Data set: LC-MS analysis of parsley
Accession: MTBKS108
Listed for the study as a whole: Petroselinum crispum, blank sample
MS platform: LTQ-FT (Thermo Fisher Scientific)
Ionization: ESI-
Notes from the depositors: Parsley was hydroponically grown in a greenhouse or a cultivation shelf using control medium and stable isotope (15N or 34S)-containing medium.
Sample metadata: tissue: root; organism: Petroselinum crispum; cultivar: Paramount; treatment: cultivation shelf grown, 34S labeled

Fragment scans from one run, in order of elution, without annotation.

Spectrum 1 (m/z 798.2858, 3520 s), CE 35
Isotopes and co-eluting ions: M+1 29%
780.3521 100
506.2053 91
504.3352 60
540.3533 54
486.2607 38
488.2515 34
377.1953 32
669.2406 32
452.2120 27
375.2519 26
470.2532 24
754.4221 23
762.2836 21
744.3027 19

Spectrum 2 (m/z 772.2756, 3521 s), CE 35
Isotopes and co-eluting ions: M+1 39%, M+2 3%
754.2047 100
598.3812 94
672.4021 78
654.2779 74
740.1083 57
308.1799 52
722.2980 21
640.3881 20
636.3276 13
736.2319 11
272.0784 11
596.3395 8
712.1991 7
727.6904 7

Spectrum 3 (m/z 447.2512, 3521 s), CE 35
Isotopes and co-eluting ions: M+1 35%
279.2564 100
243.0876 6

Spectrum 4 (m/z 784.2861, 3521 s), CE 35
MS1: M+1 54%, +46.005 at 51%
766.5266 100
506.2368 100
730.4155 96
748.3191 77
488.3102 58
377.2595 46
765.8917 43
655.3546 34
470.2786 25
452.2368 17
686.4962 14
661.4509 11
323.2300 10
290.0947 10

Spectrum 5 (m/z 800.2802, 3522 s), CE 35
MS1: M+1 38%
506.1819 100
782.3264 67
488.1838 48
377.2499 37
542.1788 37
764.3839 22
746.2718 21
470.2176 19
452.2049 16
671.3752 16
323.2011 12
444.2136 11
524.0735 11
254.1522 10

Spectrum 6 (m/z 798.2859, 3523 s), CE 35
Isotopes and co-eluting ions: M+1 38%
780.4365 100
506.3075 63
504.2190 59
540.3590 40
377.2474 37
486.2364 36
488.2687 30
375.2220 27
470.2462 27
754.3222 21
452.1712 21
669.3590 20
323.2231 19
762.3759 19

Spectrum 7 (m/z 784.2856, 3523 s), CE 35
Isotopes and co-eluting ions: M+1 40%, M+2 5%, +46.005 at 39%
766.3394 100
506.3218 59
730.2615 58
748.3185 53
488.2296 31
377.1119 25
655.3765 21
470.2651 15
661.2918 14
452.2245 14
323.2146 11
686.4370 11
308.2058 8
290.1149 7

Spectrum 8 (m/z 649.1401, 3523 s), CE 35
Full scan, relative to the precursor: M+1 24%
605.2122 100
567.2130 14
589.5573 7
375.3839 7
417.2820 6
631.3040 5
617.2707 5

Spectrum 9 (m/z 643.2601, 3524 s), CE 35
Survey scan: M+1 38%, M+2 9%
599.3851 100

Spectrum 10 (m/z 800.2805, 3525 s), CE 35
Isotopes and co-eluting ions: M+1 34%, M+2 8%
506.1994 100
782.3587 71
488.2197 57
377.1898 50
542.1783 35
764.4345 25
452.2528 24
470.2760 22
746.3625 19
671.2704 16
524.1311 14
323.0817 13
290.1347 11
646.1627 11

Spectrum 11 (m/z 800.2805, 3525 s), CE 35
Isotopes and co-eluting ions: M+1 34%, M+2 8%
506.2016 100
488.2034 52
782.3318 47
542.2060 41
377.1998 35
764.3367 21
783.3818 19
507.3118 19
746.3276 17
470.2457 15
671.2697 13
452.1727 13
489.2852 12
290.1755 11

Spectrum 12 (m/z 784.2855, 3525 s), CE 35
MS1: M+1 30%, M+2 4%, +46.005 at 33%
766.3000 100
506.2888 58
748.3569 47
730.2554 41
488.1888 39
655.3029 25
377.1477 24
686.4187 12
470.2861 8
290.1170 8
308.0704 7
323.2046 6
452.2034 6
661.3388 5

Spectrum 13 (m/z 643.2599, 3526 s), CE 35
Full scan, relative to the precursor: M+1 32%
599.3344 100

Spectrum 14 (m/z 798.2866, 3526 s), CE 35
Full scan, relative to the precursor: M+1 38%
506.1996 100
780.3790 93
504.2543 44
488.2990 38
669.1955 33
644.1769 29
486.2227 26
540.2615 26
377.2413 21
762.1748 21
754.4183 21
375.3083 21
452.2182 21
779.6619 19

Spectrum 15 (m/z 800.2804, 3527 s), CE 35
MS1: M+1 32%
506.1840 100
782.3013 47
488.2100 41
377.2205 39
542.2043 35
783.3427 29
507.2405 26
764.3005 20
671.3793 13
524.1951 13
452.2070 13
746.3000 13
470.2543 12
308.2002 12

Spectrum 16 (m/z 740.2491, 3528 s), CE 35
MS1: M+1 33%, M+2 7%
641.4406 100
623.4295 61
723.1327 35
308.2094 16
405.2804 14
622.6618 14
640.4676 12
567.2431 11
697.3638 10
579.2104 9
403.2619 8
679.3853 8
309.1255 8
254.0523 7

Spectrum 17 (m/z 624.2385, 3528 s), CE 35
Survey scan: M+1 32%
606.2619 100
470.0986 50
562.4331 32
495.9775 26
605.3925 20
580.3851 18
588.2729 16
308.0498 13
452.2549 10
568.3621 8
526.4439 8
314.9872 7
508.0900 7
380.4165 7

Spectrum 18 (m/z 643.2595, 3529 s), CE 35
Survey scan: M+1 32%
599.3165 100

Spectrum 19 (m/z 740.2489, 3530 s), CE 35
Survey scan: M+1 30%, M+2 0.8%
640.3962 100
622.2958 74
722.3262 29
308.1970 21
566.2516 14
696.2368 11
578.3200 8
678.3654 8
604.2976 7
534.4062 6
704.3391 5

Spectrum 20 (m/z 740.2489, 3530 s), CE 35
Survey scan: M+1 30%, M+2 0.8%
641.3112 100
623.3518 80
723.1979 34
640.2237 24
308.1960 23
697.3974 18
405.1963 17
403.1852 15
622.5914 15
309.2433 12
535.4308 10
679.3865 10
579.3905 9
566.7852 8

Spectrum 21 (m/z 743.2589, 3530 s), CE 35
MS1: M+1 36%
405.2576 100
449.2792 22
725.1808 17
387.0128 12
361.2684 12
369.2612 11
545.2382 8
485.0984 8
699.4190 8
351.2112 7
308.2293 6
681.3614 6
293.1929 6
707.4073 6

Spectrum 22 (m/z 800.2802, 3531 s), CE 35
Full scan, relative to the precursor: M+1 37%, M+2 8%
506.2057 100
782.3485 60
488.1868 45
542.2145 45
377.2044 39
507.2635 23
783.3668 22
470.2701 18
671.2346 14
764.2855 14
746.3036 14
489.2508 13
452.1470 13
765.3476 11

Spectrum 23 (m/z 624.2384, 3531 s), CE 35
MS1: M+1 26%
606.2327 100
562.2319 70
470.2307 52
315.2140 34
426.3562 27
568.2376 26
508.3474 25
496.1281 24
592.7213 22
580.2428 20
526.5565 19
588.1036 19
606.8978 17
308.1761 17

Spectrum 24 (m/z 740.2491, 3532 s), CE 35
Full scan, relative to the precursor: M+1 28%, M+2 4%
640.2957 100
622.2178 69
722.3024 58
566.3502 36
308.2068 29
704.3692 17
578.4059 14
696.3649 13
413.1837 9
564.2927 9
678.4191 6
254.0641 6
680.2815 6
660.2518 6

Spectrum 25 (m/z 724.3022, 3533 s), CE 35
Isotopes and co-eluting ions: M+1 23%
308.1155 100
688.4239 20
680.0755 17
653.4915 17
706.2692 17
559.4273 14
254.1794 13
659.9521 12
692.4268 11
652.1456 11
644.2180 11
412.3118 10
664.3067 10
274.1207 10

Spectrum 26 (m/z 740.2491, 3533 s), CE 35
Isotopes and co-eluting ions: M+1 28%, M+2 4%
641.2633 100
723.2557 96
623.3793 74
567.3842 52
697.3201 40
640.5259 28
679.3228 24
403.2619 24
308.1105 23
579.3481 19
622.4451 17
309.1871 17
405.2162 17
605.2509 14

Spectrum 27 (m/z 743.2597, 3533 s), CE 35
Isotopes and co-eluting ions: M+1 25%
405.1683 100
725.3265 31
449.2000 24
699.3311 17
369.3359 14
707.2476 12
485.1599 12
387.2047 10
308.1058 9
361.2831 8
309.1538 7
232.8983 7
545.3035 7
329.1768 6

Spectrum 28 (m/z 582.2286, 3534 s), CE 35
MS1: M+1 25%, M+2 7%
308.0228 100
272.1190 88
309.3352 61
564.2849 42
254.0903 26
290.2023 17
430.1793 16
368.3160 14
209.9861 8
538.2194 7
179.0732 7
436.1249 7
504.2922 6
518.9019 6

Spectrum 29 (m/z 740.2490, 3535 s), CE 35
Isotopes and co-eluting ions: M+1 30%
640.2856 100
722.2657 99
622.2993 55
566.2885 45
308.1698 39
413.3801 19
696.4304 18
678.4202 18
564.3553 14
704.2833 12
578.3339 10
660.1485 10
680.2507 10
272.1949 9

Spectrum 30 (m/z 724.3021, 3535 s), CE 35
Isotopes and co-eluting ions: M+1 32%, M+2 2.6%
308.1202 100
706.4240 37
677.5818 20
664.5635 19
694.6879 17
692.3440 17
662.4123 16
590.5545 15
508.1234 14
479.3729 13
640.2720 12
571.2278 12
637.4079 12
251.1747 10

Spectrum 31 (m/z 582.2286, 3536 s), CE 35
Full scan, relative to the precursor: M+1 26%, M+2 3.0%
308.0774 100
309.2110 37
272.2254 29
254.1655 29
564.3597 17
563.3820 12
179.0683 9
290.0438 8
430.2366 5
306.2812 4

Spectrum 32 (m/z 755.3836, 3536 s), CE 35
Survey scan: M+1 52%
711.5519 100

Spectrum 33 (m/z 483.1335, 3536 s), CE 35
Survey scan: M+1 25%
439.2332 100
397.2496 8

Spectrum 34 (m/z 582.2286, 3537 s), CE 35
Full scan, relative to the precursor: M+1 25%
308.0984 100
272.2042 39
309.3242 27
254.0841 24
564.2375 16
306.0992 9
468.2156 9
290.1853 6
273.0684 5
430.2988 5
179.0308 4
210.1113 4

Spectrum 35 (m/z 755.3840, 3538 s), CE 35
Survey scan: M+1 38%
711.5471 100

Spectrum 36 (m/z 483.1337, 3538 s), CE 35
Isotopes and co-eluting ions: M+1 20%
439.2343 100
397.2813 8

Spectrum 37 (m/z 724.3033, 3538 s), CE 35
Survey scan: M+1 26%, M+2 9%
308.0539 100
677.8791 50
662.1234 48
706.3099 46
491.2546 45
640.2811 44
637.7468 41
709.0945 39
632.1979 32
680.0781 28
548.5706 26
678.7393 25
595.2558 25
391.3339 24

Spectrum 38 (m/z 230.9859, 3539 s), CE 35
185.0105 100
213.0410 72
216.0989 54
186.9411 54
230.9874 38
189.1638 33
183.2108 29
180.9875 28
201.2273 26
201.9538 21
171.2191 17
213.9322 13
150.8333 12
175.1320 11

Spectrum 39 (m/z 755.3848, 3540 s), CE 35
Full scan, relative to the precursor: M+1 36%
711.4949 100

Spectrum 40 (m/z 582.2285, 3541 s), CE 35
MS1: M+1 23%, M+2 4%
308.1271 100
309.1038 68
272.1237 39
253.0465 33
254.0665 25
273.2770 21
565.4059 19
310.3391 15
564.2328 14
255.0305 11
306.2260 10
271.1047 10
291.2712 9
469.4672 7

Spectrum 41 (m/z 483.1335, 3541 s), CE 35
439.2090 100
397.1802 7

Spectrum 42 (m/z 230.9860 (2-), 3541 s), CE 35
212.9029 100
215.9775 57
184.9329 53
169.0428 14
137.1270 14
187.1753 11
155.2052 8
202.9231 7
165.1749 6
172.1281 6
170.9749 5
129.9916 5
201.1117 5

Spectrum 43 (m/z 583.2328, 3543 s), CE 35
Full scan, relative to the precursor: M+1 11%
308.1367 100
309.1392 62
272.1246 24
254.0106 19
253.0545 15
273.1654 14
565.4574 14
564.1916 13
290.1576 11
310.2447 10
535.4490 8
255.1119 7
178.9829 6
291.1660 6

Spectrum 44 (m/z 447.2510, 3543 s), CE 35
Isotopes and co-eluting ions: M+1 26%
279.3426 100

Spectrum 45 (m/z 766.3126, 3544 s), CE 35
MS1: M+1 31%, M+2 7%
508.2032 100
490.1767 12
748.2771 5
256.1352 4
472.3679 4
722.2911 4

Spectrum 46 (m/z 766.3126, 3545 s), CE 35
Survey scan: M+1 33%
508.2211 100
490.1646 11
748.3436 6
256.0795 4

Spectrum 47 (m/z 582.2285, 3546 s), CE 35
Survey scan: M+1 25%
308.1391 100
309.1639 70
272.1111 32
253.1433 26
254.1651 22
565.3362 17
310.2229 11
535.2601 10
290.2272 9
273.1188 9
255.1812 8
210.1805 8
539.2775 7
271.0952 7

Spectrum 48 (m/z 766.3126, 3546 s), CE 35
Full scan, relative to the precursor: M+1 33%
508.2101 100
509.2244 49
490.1771 11
749.3613 6
491.1611 6
472.2617 5
256.1055 5
723.4539 5
722.2729 4
748.3469 4

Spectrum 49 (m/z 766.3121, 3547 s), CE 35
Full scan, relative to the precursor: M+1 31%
508.1683 100
490.2122 11
256.2054 5
748.4675 4
472.2598 4

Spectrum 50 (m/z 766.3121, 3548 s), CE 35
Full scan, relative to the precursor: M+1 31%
508.2500 100
509.2556 73
490.1747 11
749.2692 8
472.3011 8
491.2054 7
748.3519 6
256.1655 5
723.4097 5
454.2538 4
473.3613 4

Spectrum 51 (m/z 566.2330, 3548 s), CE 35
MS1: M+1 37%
308.2170 100
272.0063 46
422.2942 45
254.1500 45
548.2271 40
522.2199 28
486.3236 21
306.1299 20
269.0478 16
179.0049 16
293.2875 11
487.9571 11
290.1219 10
521.1575 10

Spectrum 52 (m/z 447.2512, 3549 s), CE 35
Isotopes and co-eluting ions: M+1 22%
279.2561 100

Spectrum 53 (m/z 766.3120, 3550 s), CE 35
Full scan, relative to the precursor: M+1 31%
508.2261 100
509.3208 73
749.4388 12
490.2446 11
491.2847 11
723.4253 8
473.2892 6
472.3526 5
256.1274 5

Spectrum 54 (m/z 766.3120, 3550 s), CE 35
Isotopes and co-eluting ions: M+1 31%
510.3497 100
509.2839 99
508.2642 57
491.2423 14
492.2529 12
750.4542 8
256.1996 8
490.2924 6
724.3937 6
473.2680 6
257.1831 5
749.4517 4
455.2705 4

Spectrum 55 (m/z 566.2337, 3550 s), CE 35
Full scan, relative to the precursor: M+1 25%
308.0387 100
272.0636 59
422.3770 55
522.1664 34
547.3475 31
254.1892 27
548.3355 21
482.6963 19
270.1471 19
488.3216 17
306.1591 15
386.3040 14
269.0018 13
530.5119 13

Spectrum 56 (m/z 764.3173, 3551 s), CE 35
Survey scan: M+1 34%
506.3185 100
488.2104 10
746.3553 6
256.1378 4

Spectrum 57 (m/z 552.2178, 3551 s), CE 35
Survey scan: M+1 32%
308.1234 100
254.1552 11
272.1395 6
534.3273 6
522.3002 5
516.4451 4
423.0542 4

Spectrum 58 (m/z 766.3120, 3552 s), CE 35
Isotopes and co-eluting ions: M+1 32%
510.2429 100
509.2214 86
508.2599 41
492.2259 13
491.2605 10
750.3998 9
724.4523 8
474.2290 6
256.1512 5

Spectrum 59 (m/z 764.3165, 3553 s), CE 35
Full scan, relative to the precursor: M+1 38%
506.2916 100
488.2991 12
746.3499 6
256.0539 5
720.4449 5
472.2098 5

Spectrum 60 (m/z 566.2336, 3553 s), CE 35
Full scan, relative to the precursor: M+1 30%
308.1041 100
272.1599 63
548.2258 52
254.2165 51
422.3300 43
469.4462 35
306.1371 31
522.1974 31
290.1181 21
436.8213 20
377.9974 16
271.0595 14
414.1819 13
179.0411 12
